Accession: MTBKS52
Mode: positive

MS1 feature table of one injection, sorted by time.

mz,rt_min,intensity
144.988,7.34,6.1e0
135.081,7.34,5.9e0
139.993,7.35,1.9e1
100.013,7.35,6.0e0
284.917,7.35,3.0e0
199.990,7.36,8.1e0
127.037,7.36,6.1e0
111.515,7.37,8.7e0
169.983,7.37,2.0e1
114.079,7.37,4.1e0
102.097,7.37,3.0e0
159.962,7.38,1.8e1
139.023,7.38,6.1e0
101.507,7.38,4.1e0
171.993,7.39,2.1e1
128.034,7.41,5.1e0
101.007,7.42,4.1e0
102.128,7.42,4.1e0
153.128,7.42,3.0e0
154.993,7.42,1.5e1
303.887,7.42,8.5e0
102.013,7.43,7.7e0
114.975,7.44,1.5e1
111.519,7.44,1.2e1
113.015,7.46,9.1e0
100.964,7.46,3.0e0
137.984,7.47,8.1e0
193.117,7.47,6.1e0
156.982,7.48,1.1e1
111.989,7.48,2.5e1
158.004,7.48,2.1e1
169.977,7.48,1.9e1
100.013,7.48,6.1e0
112.516,7.49,9.1e0
208.952,7.49,6.1e0
287.053,7.49,5.1e0
147.117,7.50,3.0e1
258.882,7.50,6.1e0
238.068,7.51,2.2e1
130.008,7.52,8.4e0
159.969,7.53,1.8e1
115.966,7.53,1.8e1
599.165,7.53,1.1e1
683.475,7.55,3.6e1
313.243,7.55,1.7e1
151.114,7.55,1.5e1
425.182,7.55,1.4e1
264.069,7.55,1.3e1
253.083,7.55,1.3e1
885.232,7.55,8.1e0
175.079,7.55,6.8e0
283.067,7.56,1.0e1
283.116,7.56,6.8e0
362.292,7.57,3.9e1
177.127,7.57,3.2e1
481.322,7.57,2.1e1
158.005,7.57,1.7e1
599.194,7.57,8.1e0
125.097,7.57,7.1e0
423.179,7.57,4.1e0
139.113,7.57,4.1e0
612.296,7.58,3.5e1
141.965,7.58,3.3e1
165.127,7.58,2.9e1
111.984,7.58,2.1e1
376.311,7.59,3.2e1
147.121,7.59,2.4e1
305.094,7.59,8.2e0
383.169,7.59,8.0e0
117.932,7.59,6.1e0
114.974,7.59,1.3e1
767.334,7.59,7.1e0
113.017,7.59,5.3e0
110.016,7.60,1.6e1
593.234,7.62,5.1e0
184.981,7.63,1.1e1
111.981,7.64,1.7e1
133.104,7.65,3.9e1
137.137,7.65,2.5e1
107.088,7.65,1.2e1
111.078,7.65,5.1e0
295.086,7.65,3.0e0
453.286,7.66,2.4e1
105.072,7.66,1.8e1
121.103,7.66,1.7e1
718.407,7.66,1.2e1
109.096,7.66,1.1e1
135.118,7.67,2.4e1
113.094,7.67,6.1e0
124.959,7.67,3.0e0
198.160,7.68,1.7e1
101.067,7.68,6.1e0
268.073,7.70,2.4e1
139.992,7.70,1.8e1
137.094,7.70,5.5e0
154.996,7.70,2.2e1
267.117,7.70,1.9e1
137.131,7.70,1.8e1
115.077,7.71,9.1e0
273.088,7.72,1.8e1
147.567,7.72,3.0e0
309.099,7.73,1.8e1
153.986,7.73,6.1e0
130.009,7.75,1.1e1
137.136,7.76,9.1e0
176.971,7.80,6.1e0
145.932,7.81,1.8e1
111.518,7.82,1.3e1
143.961,7.82,1.1e1
262.872,7.83,4.1e0
169.982,7.84,1.9e1
100.014,7.84,9.1e0
127.974,7.84,3.0e0
154.987,7.85,1.9e1
116.974,7.85,4.1e0
112.960,7.86,1.8e1
684.261,7.86,1.0e1
102.026,7.86,8.0e0
295.227,7.86,3.0e0
576.207,7.87,1.1e1
257.231,7.88,3.8e1
679.268,7.88,2.3e1
102.014,7.88,8.1e0
698.272,7.88,6.1e0
619.252,7.88,4.1e0
102.507,7.88,3.0e0
131.935,7.88,3.0e0
141.963,7.89,4.3e1
156.973,7.89,1.7e1
114.971,7.89,1.3e1
283.242,7.90,2.8e1
110.518,7.90,7.1e0
102.093,7.90,4.1e0
144.956,7.90,3.0e0
273.215,7.91,1.0e1
140.960,7.92,6.2e0
102.133,7.92,5.1e0
127.041,7.92,4.1e0
639.242,7.93,3.7e1
303.882,7.93,1.4e1
697.273,7.93,6.1e0
115.965,7.94,2.0e1
640.223,7.95,1.0e1
753.175,7.95,3.0e0
158.004,7.96,1.6e1
303.892,7.97,1.3e1
142.960,7.97,4.3e0
169.977,7.98,2.1e1
641.238,7.98,8.7e0
620.235,7.98,8.1e0
682.278,7.99,1.2e1
505.270,7.99,1.1e1
494.833,7.99,5.1e0
124.945,7.99,4.1e0
110.522,7.99,4.1e0
141.960,8.00,3.6e1
156.973,8.00,1.5e1
111.983,8.01,2.6e1
114.973,8.01,1.2e1
101.505,8.01,4.1e0
513.278,8.02,1.2e1
111.522,8.02,1.1e1
679.256,8.03,2.2e1
102.128,8.04,4.1e0
109.519,8.04,4.1e0
143.964,8.05,1.6e1
547.304,8.05,1.0e1
313.909,8.05,4.1e0
241.886,8.07,1.2e1
303.896,8.07,9.1e0
156.995,8.07,4.2e0
154.984,8.08,2.2e1
111.515,8.08,1.1e1
100.508,8.08,1.9e1
171.997,8.08,1.7e1
155.997,8.09,5.5e0
101.505,8.09,3.6e0
184.988,8.13,1.4e1
159.963,8.14,1.7e1
100.012,8.15,6.1e0
111.522,8.16,1.0e1
114.012,8.16,4.1e0
101.071,8.17,7.1e0
176.973,8.17,5.6e0
112.518,8.18,8.1e0
144.982,8.19,6.1e0
147.966,8.19,5.1e0
115.966,8.20,1.6e1
143.962,8.20,1.3e1
139.992,8.21,2.0e1
129.964,8.23,4.1e0
228.196,8.24,3.3e1
169.980,8.24,2.2e1
100.016,8.24,7.1e0
117.930,8.24,6.1e0
241.887,8.24,2.1e1
187.955,8.24,7.1e0
127.968,8.24,5.1e0
137.972,8.24,4.1e0
116.967,8.24,3.0e0
